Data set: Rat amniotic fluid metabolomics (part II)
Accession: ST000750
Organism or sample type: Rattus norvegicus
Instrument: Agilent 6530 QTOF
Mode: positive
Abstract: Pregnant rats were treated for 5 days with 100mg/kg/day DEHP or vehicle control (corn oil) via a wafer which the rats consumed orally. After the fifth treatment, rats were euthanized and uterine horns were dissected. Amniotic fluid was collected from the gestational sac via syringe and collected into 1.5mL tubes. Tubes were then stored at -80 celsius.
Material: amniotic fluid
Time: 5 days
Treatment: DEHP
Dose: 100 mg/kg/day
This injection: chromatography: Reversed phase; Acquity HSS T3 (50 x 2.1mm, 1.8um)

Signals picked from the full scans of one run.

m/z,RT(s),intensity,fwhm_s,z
517.360,1347,3.6e3,4,-
579.330,1347,3.5e3,3,-
335.152,1347,3.5e3,7,-
397.122,1347,3.2e3,4,-
287.677,1347,3.0e3,3,-
325.239,1347,2.5e3,3,-
502.326,1347,2.4e3,3,-
271.154,1347,1.8e3,3,-
594.353,1347,9.4e3,3,-
183.576,1347,3.6e3,4,-
460.281,1347,2.8e3,3,-
409.251,1347,2.2e3,7,-
381.264,1347,2.1e3,3,-
427.279,1347,1.8e3,8,-
530.324,1348,9.3e3,3,-
572.370,1348,7.9e3,3,1
238.627,1348,7.7e3,3,-
209.121,1348,5.6e3,3,-
239.139,1348,2.5e3,4,-
197.119,1348,6.0e3,4,-
532.338,1348,3.5e3,3,1
156.984,1348,2.5e3,3,-
515.286,1348,2.2e3,2,-
338.259,1348,2.1e3,4,-
274.655,1349,4.4e3,3,-
510.356,1349,4.1e3,3,1
146.958,1349,2.5e3,23,-
360.314,1349,2.3e3,7,-
455.310,1349,2.1e3,5,-
279.243,1349,5.3e3,4,-
144.976,1349,4.4e3,11,-
168.121,1349,4.1e3,3,2
340.218,1349,3.5e3,3,-
203.052,1349,2.6e3,15,-
169.991,1349,2.2e3,6,-
494.566,1349,2.0e3,2,-
609.344,1349,1.8e3,10,-
303.236,1350,6.4e3,4,-
679.422,1350,4.2e3,2,-
171.097,1350,3.5e3,5,-
161.109,1350,2.2e3,27,-
92.474,1350,2.0e3,12,-
159.094,1350,2.1e3,4,-
559.132,1350,2.0e3,3,-
140.070,1350,1.8e3,12,-
317.182,1351,6.4e3,3,-
504.344,1351,5.3e3,3,1
158.997,1351,3.7e3,24,-
293.662,1351,3.6e3,3,-
181.622,1351,3.3e3,6,-
292.260,1351,3.0e3,3,-
548.371,1351,3.0e3,4,-
531.380,1351,2.0e3,3,-
440.312,1351,2.0e3,4,-
570.353,1351,1.9e3,3,-
71.086,1351,1.9e3,11,-
334.252,1351,1.8e3,4,-
412.290,1351,1.8e3,3,-
307.256,1351,5.7e3,9,-
97.970,1351,5.1e3,17,-
146.959,1351,2.6e3,9,-
429.313,1351,2.5e3,7,-
538.520,1351,2.5e3,3,-
426.229,1351,2.4e3,4,-
169.996,1351,2.2e3,4,-
57.071,1351,2.2e3,9,-
305.019,1351,2.1e3,11,-
147.109,1351,1.8e3,5,-
376.319,1352,5.1e3,4,-
469.302,1352,3.4e3,5,-
360.320,1352,2.6e3,7,-
352.696,1352,2.1e3,5,-
304.255,1352,2.1e3,8,-
194.119,1352,1.8e3,10,-
142.989,1352,8.9e3,56,-
227.145,1352,2.8e3,12,-
234.155,1352,1.9e3,7,-
324.251,1352,1.8e3,3,-
338.282,1353,7.5e3,2,-
453.269,1353,6.7e3,3,1
193.126,1353,5.4e3,17,2
413.270,1353,4.4e3,2,1
441.301,1353,2.3e3,4,-
133.972,1353,1.8e3,6,-
352.249,1353,6.1e3,5,-
464.314,1353,5.8e3,3,-
413.190,1353,2.9e3,3,-
112.987,1353,1.8e3,21,-
393.283,1353,1.8e3,9,-
157.085,1353,1.8e3,14,-
610.578,1354,6.7e3,4,1
185.989,1354,5.5e3,17,-
144.980,1354,4.8e3,6,-
348.288,1354,3.9e3,3,-
251.635,1354,3.2e3,3,-
313.272,1354,3.0e3,3,-
473.342,1354,2.2e3,5,-
191.021,1354,1.9e3,29,-
140.067,1354,1.8e3,7,-
352.181,1354,9.2e3,3,-
174.957,1354,6.9e3,23,-
672.422,1354,4.2e3,4,-
704.447,1354,4.1e3,4,1
483.353,1354,2.4e3,4,-
167.608,1354,2.2e3,2,-
360.710,1355,8.2e3,5,1
650.440,1355,7.3e3,4,1
522.601,1355,5.6e3,4,1
207.133,1355,4.5e3,16,-
361.217,1355,4.4e3,4,-
525.369,1355,4.3e3,4,-
427.286,1355,3.5e3,5,-
344.699,1355,2.6e3,4,-
575.414,1355,8.5e3,3,1
636.594,1355,5.1e3,4,1
431.280,1355,3.8e3,4,-
214.983,1355,1.9e3,12,-
619.439,1356,7.0e3,4,-
273.666,1356,6.5e3,3,-
508.375,1356,5.7e3,3,1
357.240,1356,5.6e3,5,-
663.465,1356,5.2e3,3,-
707.491,1356,4.1e3,3,1
339.216,1356,4.0e3,3,-
530.358,1356,3.3e3,4,-
497.347,1356,2.0e3,9,-
439.312,1356,1.9e3,3,-
367.226,1356,4.6e3,3,-
340.197,1356,4.4e3,3,-
320.238,1356,4.4e3,6,-
205.632,1356,4.2e3,3,-
303.233,1356,3.4e3,5,-
662.606,1356,3.2e3,3,-
318.673,1356,3.2e3,3,-
409.269,1356,2.5e3,4,-
751.516,1356,2.2e3,3,-
479.337,1356,1.8e3,4,-
333.245,1357,8.2e3,5,-
255.213,1357,7.7e3,4,-
403.283,1357,4.4e3,3,-
309.214,1357,4.1e3,4,-
285.221,1357,3.3e3,4,-
288.244,1357,3.2e3,4,-
161.608,1357,3.0e3,5,-
327.334,1357,2.7e3,3,-
359.258,1357,2.7e3,10,-
638.405,1357,2.4e3,4,1
95.084,1357,1.8e3,7,-
186.118,1357,4.9e3,16,-
573.321,1357,3.2e3,3,-
281.244,1357,3.1e3,6,-
169.992,1357,2.4e3,5,-
127.976,1358,5.1e3,4,-
735.524,1358,2.4e3,3,1
198.128,1358,2.1e3,3,-
499.128,1358,1.9e3,2,-
234.152,1358,1.8e3,18,-
433.324,1358,3.0e3,3,-
159.984,1358,1.9e3,24,-
638.606,1359,6.7e3,4,1
422.298,1359,6.5e3,3,-
323.639,1359,6.2e3,3,-
454.808,1359,5.5e3,3,2
289.649,1359,5.2e3,4,-
147.954,1359,4.6e3,27,-
377.208,1359,2.1e3,5,-
504.309,1359,9.1e3,3,1
104.106,1359,7.3e3,3,-
614.343,1359,5.0e3,3,-
291.646,1359,4.7e3,3,-
604.315,1359,4.5e3,3,-
522.823,1359,4.4e3,3,-
562.333,1359,3.8e3,2,-
448.301,1359,3.4e3,2,-
402.772,1359,3.3e3,3,-
290.145,1359,3.0e3,2,-
552.335,1359,2.8e3,3,-
676.421,1360,4.7e3,2,-
622.405,1360,3.3e3,2,-
730.462,1360,2.1e3,2,-
677.437,1360,1.9e3,3,-
311.233,1360,6.6e3,3,-
628.874,1360,5.7e3,2,-
890.557,1360,5.2e3,2,1
413.318,1360,4.3e3,3,-
690.466,1360,3.2e3,3,-
664.622,1360,3.0e3,4,-
666.440,1360,2.4e3,3,-
378.165,1361,5.0e3,3,-
323.245,1361,4.3e3,10,-
346.273,1361,3.5e3,3,-
285.113,1361,3.5e3,3,-
735.402,1361,3.4e3,3,-
717.427,1361,3.2e3,2,-
130.052,1361,3.0e3,6,-
521.359,1361,2.9e3,2,-
147.110,1361,2.3e3,13,-
478.179,1361,2.3e3,3,-
463.329,1361,2.0e3,6,-
136.061,1361,1.8e3,13,-
433.781,1361,6.9e3,3,-
132.101,1361,3.2e3,124,-
357.150,1361,3.2e3,5,-
209.113,1361,2.8e3,4,-
736.418,1361,2.2e3,3,-
357.745,1361,2.1e3,3,-
459.809,1361,2.0e3,2,-
347.272,1361,1.9e3,7,-
363.288,1362,6.4e3,3,-
359.168,1362,5.7e3,3,-
350.238,1362,5.4e3,4,-
395.259,1362,3.9e3,6,-
336.254,1362,3.9e3,6,-
441.261,1362,3.5e3,3,-
502.342,1362,1.9e3,5,-
198.127,1362,7.9e3,3,2
144.064,1362,3.7e3,3,-
338.240,1362,3.7e3,2,-
281.247,1362,3.7e3,5,-
443.309,1362,1.8e3,6,-
160.101,1363,8.4e3,3,-
180.614,1363,6.7e3,2,-
433.331,1363,5.0e3,3,-
183.620,1363,4.1e3,3,-
333.255,1363,2.7e3,9,-
155.127,1363,2.1e3,24,-
401.271,1364,2.0e3,7,-
389.231,1364,8.0e3,4,1
289.143,1364,6.8e3,2,-
265.142,1364,5.6e3,4,-
326.270,1364,3.2e3,3,-
278.680,1364,2.9e3,2,-
793.563,1364,2.6e3,3,1
357.242,1364,2.0e3,4,-
374.723,1364,1.9e3,3,-
157.082,1364,1.8e3,15,-
485.361,1365,8.3e3,3,1
209.116,1365,6.5e3,3,-
429.305,1365,5.9e3,4,-
144.977,1365,5.2e3,17,-
214.918,1365,4.4e3,7,-
359.263,1365,3.5e3,8,-
765.535,1365,3.2e3,3,-
227.144,1365,3.2e3,7,-
438.290,1365,2.8e3,4,-
92.475,1365,1.9e3,5,-
633.456,1366,8.8e3,4,1
677.481,1366,6.9e3,3,1
721.511,1366,5.2e3,2,1
233.115,1366,4.3e3,3,-
416.279,1366,3.1e3,2,-
92.473,1366,1.9e3,5,-
535.316,1366,1.8e3,3,-
234.152,1366,3.5e3,7,2
64.016,1366,2.7e3,8,-
193.126,1367,8.3e3,9,-
127.971,1367,5.5e3,9,-
242.211,1367,5.2e3,3,-
249.172,1367,4.0e3,2,-
212.640,1367,3.6e3,3,-
312.149,1367,3.0e3,3,-
253.149,1367,2.3e3,6,-
213.140,1367,2.2e3,15,-
161.971,1367,1.9e3,6,-
117.955,1367,1.9e3,16,-
359.763,1367,1.8e3,5,-
185.109,1367,8.5e3,17,-
186.118,1367,5.4e3,8,2
252.642,1367,5.2e3,3,-
466.330,1367,5.0e3,4,1
387.186,1367,5.0e3,3,-
479.352,1367,2.9e3,6,-
97.973,1368,2.9e3,5,-
103.962,1368,2.1e3,42,-
648.628,1368,2.0e3,2,-
214.641,1368,2.0e3,6,-
112.987,1368,1.9e3,6,-
200.133,1368,1.8e3,5,-
385.238,1368,9.4e3,3,-
439.319,1368,5.0e3,3,-
471.362,1368,3.0e3,3,-
481.350,1368,1.8e3,7,-
687.321,1369,5.2e3,3,-
503.370,1369,5.2e3,3,1
412.155,1369,2.0e3,5,-
363.185,1370,9.6e3,4,-
399.219,1370,9.2e3,4,1
189.128,1370,8.8e3,4,2
355.207,1370,7.9e3,4,-
379.278,1370,7.5e3,5,-
851.625,1370,6.6e3,3,1
340.216,1370,5.3e3,5,-
591.394,1370,4.7e3,4,-
383.217,1370,4.6e3,4,-
299.189,1370,4.6e3,4,-
757.545,1370,3.9e3,3,1
406.182,1370,3.2e3,4,-
148.102,1370,3.2e3,5,-
601.448,1370,3.0e3,4,-
807.674,1370,2.7e3,3,-
358.186,1370,2.7e3,3,-
387.760,1370,2.0e3,5,-
869.609,1370,2.0e3,3,-
725.520,1370,1.9e3,4,-
420.254,1370,1.9e3,6,-
424.185,1370,1.8e3,9,-
327.222,1370,8.6e3,4,-
732.481,1370,6.7e3,3,1
491.370,1370,6.5e3,4,-
523.374,1370,5.9e3,3,-
352.265,1370,5.8e3,5,-
686.529,1370,5.7e3,2,1
538.380,1370,5.6e3,2,-
678.474,1370,4.9e3,4,1
703.538,1370,4.3e3,3,1
492.373,1370,4.0e3,3,-
416.224,1370,3.9e3,4,-
374.726,1370,3.4e3,4,-
313.167,1370,3.3e3,3,-
476.298,1370,3.3e3,3,-
264.159,1370,3.3e3,2,-
392.159,1370,3.1e3,15,-
401.244,1370,2.8e3,4,-
81.019,1370,2.6e3,3,-
320.244,1370,2.3e3,6,-
276.221,1370,2.1e3,4,-
510.384,1370,2.1e3,2,-
338.337,1370,2.1e3,17,-
316.207,1370,2.0e3,3,-
627.431,1370,1.9e3,3,-
417.227,1370,1.8e3,6,-
242.211,1371,8.7e3,3,-
375.229,1371,8.2e3,4,1
331.264,1371,7.6e3,3,-
334.308,1371,5.8e3,3,-
357.168,1371,5.4e3,4,-
236.162,1371,4.4e3,3,-
626.447,1371,3.6e3,3,-
425.155,1371,3.6e3,4,-
433.188,1371,3.0e3,12,-
647.445,1371,2.9e3,2,-
312.152,1371,2.8e3,3,-
226.179,1371,2.6e3,2,-
540.364,1371,1.9e3,2,-
384.214,1371,1.8e3,6,-
387.185,1371,5.0e3,3,-
530.348,1371,2.3e3,2,-
617.444,1371,1.9e3,3,-
367.251,1372,8.8e3,4,1
356.290,1372,5.9e3,4,-
453.333,1372,3.2e3,10,-
455.325,1372,2.4e3,6,-
210.591,1372,2.1e3,4,-
432.377,1372,1.9e3,4,-
437.322,1372,1.8e3,4,-
345.212,1373,7.8e3,3,-
297.278,1373,3.6e3,3,-
573.149,1373,2.6e3,3,-
574.151,1373,2.0e3,2,-
193.628,1373,3.1e3,11,-
173.107,1373,3.1e3,2,-
178.951,1373,1.8e3,4,-
401.258,1374,3.0e3,3,-
308.199,1374,2.4e3,4,-
577.448,1374,5.7e3,4,1
539.392,1374,5.1e3,4,1
735.523,1374,4.0e3,4,-
779.548,1374,3.0e3,3,1
325.217,1374,2.1e3,3,-
339.284,1375,8.8e3,6,-
181.622,1375,8.4e3,3,2
647.471,1375,7.2e3,3,-
648.481,1375,6.8e3,3,1
341.190,1375,6.4e3,2,-
378.211,1375,6.0e3,3,-
691.497,1375,5.7e3,3,1
57.071,1375,4.6e3,4,-
161.109,1375,3.4e3,3,-
630.509,1375,3.2e3,3,-
210.598,1375,3.2e3,3,-
433.187,1375,2.8e3,18,-
353.244,1375,2.5e3,3,-
394.265,1375,4.6e3,4,-
195.143,1375,4.4e3,4,-
317.246,1375,3.8e3,4,-
199.135,1375,3.7e3,2,-
71.086,1375,3.6e3,4,-
161.607,1375,3.4e3,3,-
178.105,1375,2.9e3,2,-
909.642,1375,2.8e3,4,1
433.295,1375,2.7e3,4,-
225.109,1375,2.5e3,5,-
355.365,1375,2.3e3,5,-
517.379,1375,2.1e3,2,-
432.274,1375,1.8e3,5,-
209.115,1376,4.3e3,3,-
348.267,1376,3.5e3,4,-
412.243,1376,2.2e3,7,-
653.484,1376,2.2e3,2,-
349.271,1377,9.2e3,6,-
